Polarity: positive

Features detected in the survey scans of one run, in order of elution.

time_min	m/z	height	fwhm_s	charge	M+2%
11.56	497.305	5.1e0	4	-	-
11.57	111.972	8.8e0	3	-	-
11.58	261.223	1.1e1	5	-	-
11.59	412.211	5.1e0	6	-	-
11.59	111.518	2.7e1	18	-	-
11.60	527.225	1.3e1	6	-	-
11.60	163.985	4.1e0	7	-	-
11.61	154.986	1.9e1	7	-	-
11.62	488.237	2.4e1	5	-	-
11.62	130.007	8.1e0	7	-	-
11.62	412.211	5.1e0	6	-	-
11.63	560.183	8.1e0	4	-	-
11.64	128.952	2.8e1	13	-	-
11.64	115.963	2.0e1	5	-	-
11.64	112.516	1.9e1	17	-	-
11.64	137.962	7.3e0	8	-	-
11.64	355.160	4.1e0	3	-	-
11.64	184.988	3.2e1	5	-	-
11.64	158.000	1.5e1	11	-	-
11.64	101.072	1.4e1	11	-	-
11.64	353.156	6.1e0	5	-	-
11.64	577.209	3.0e0	4	-	-
11.64	113.123	2.0e0	5	-	-
11.64	651.176	2.0e0	4	-	-
11.65	109.017	3.0e0	4	-	-
11.66	130.968	3.6e1	4	-	-
11.66	489.257	2.3e1	4	-	-
11.66	523.291	1.4e1	5	-	-
11.66	112.058	3.5e0	4	-	-
11.67	143.958	2.4e1	7	-	-
11.67	117.959	1.3e1	9	-	-
11.67	116.968	5.1e0	6	-	-
11.67	157.085	5.1e0	3	-	-
11.67	111.712	3.0e0	6	-	-
11.68	111.981	1.5e1	11	-	-
11.68	507.278	1.3e1	8	-	-
11.68	112.965	1.0e1	8	-	-
11.68	178.993	5.7e0	6	-	-
11.68	167.979	5.1e0	4	-	-
11.69	335.258	3.7e1	9	-	-
11.69	125.981	7.1e0	2	-	-
11.69	125.957	3.0e0	6	-	-
11.70	102.028	4.1e0	4	-	-
11.70	287.633	9.1e0	4	-	-
11.70	112.390	3.0e0	4	-	-
11.71	336.248	6.1e0	6	-	-
11.71	561.287	5.1e0	4	-	-
11.72	182.970	3.0e1	5	-	-
11.72	182.187	5.1e0	4	-	-
11.72	114.079	5.1e0	3	-	-
11.72	109.522	4.1e0	7	-	-
11.73	163.088	2.0e0	5	-	-
11.74	579.278	2.9e1	5	-	-
11.74	537.323	9.1e0	4	-	-
11.74	102.129	6.4e0	9	-	-
11.74	601.262	5.1e0	4	-	-
11.75	101.008	5.1e0	6	-	-
11.75	183.967	5.1e0	4	-	-
11.75	313.238	3.0e0	5	-	-
11.75	111.522	3.0e1	4	-	-
11.75	463.269	3.0e0	4	-	-
11.76	489.268	1.8e1	4	-	-
11.76	165.985	1.5e1	9	-	-
11.76	117.970	5.1e0	6	-	-
11.76	112.089	4.1e0	3	-	-
11.77	223.988	1.2e1	4	-	-
11.77	236.941	5.1e0	5	-	-
11.78	113.015	2.1e1	11	-	-
11.79	337.273	1.4e1	6	-	-
11.79	101.506	8.4e0	4	-	-
11.79	415.222	7.1e0	3	-	-
11.79	224.995	2.0e0	3	-	-
11.79	111.779	2.0e0	4	-	-
11.80	160.971	2.0e0	6	-	-
11.81	459.332	7.1e0	4	-	-
11.81	102.504	3.0e0	3	-	-
11.81	279.229	3.3e1	5	-	-
11.82	306.894	4.1e0	5	-	-
11.83	160.000	2.0e0	4	-	-
11.84	101.960	4.1e0	5	-	-
11.84	503.340	4.1e0	3	-	-
11.84	149.025	2.0e0	7	-	-
11.85	182.967	2.9e1	4	-	-
11.85	522.276	2.3e1	9	-	-
11.85	616.479	7.1e0	5	-	-
11.85	114.014	7.1e0	9	-	-
11.85	274.861	5.1e0	5	-	-
11.86	102.009	4.1e0	9	-	-
11.86	144.988	9.1e0	5	-	-
11.86	102.131	7.1e0	5	-	-
11.87	143.958	2.8e1	6	-	-
11.87	109.962	4.1e0	3	-	-
11.88	484.385	3.2e1	4	-	-
11.88	259.892	3.0e0	5	-	-
11.89	279.235	3.1e1	5	-	-
11.89	322.292	1.4e1	6	-	-
11.89	156.987	1.1e1	4	-	-
11.89	110.518	5.1e0	4	-	-
11.89	160.975	4.1e0	3	-	-
11.90	528.406	2.5e1	10	-	-
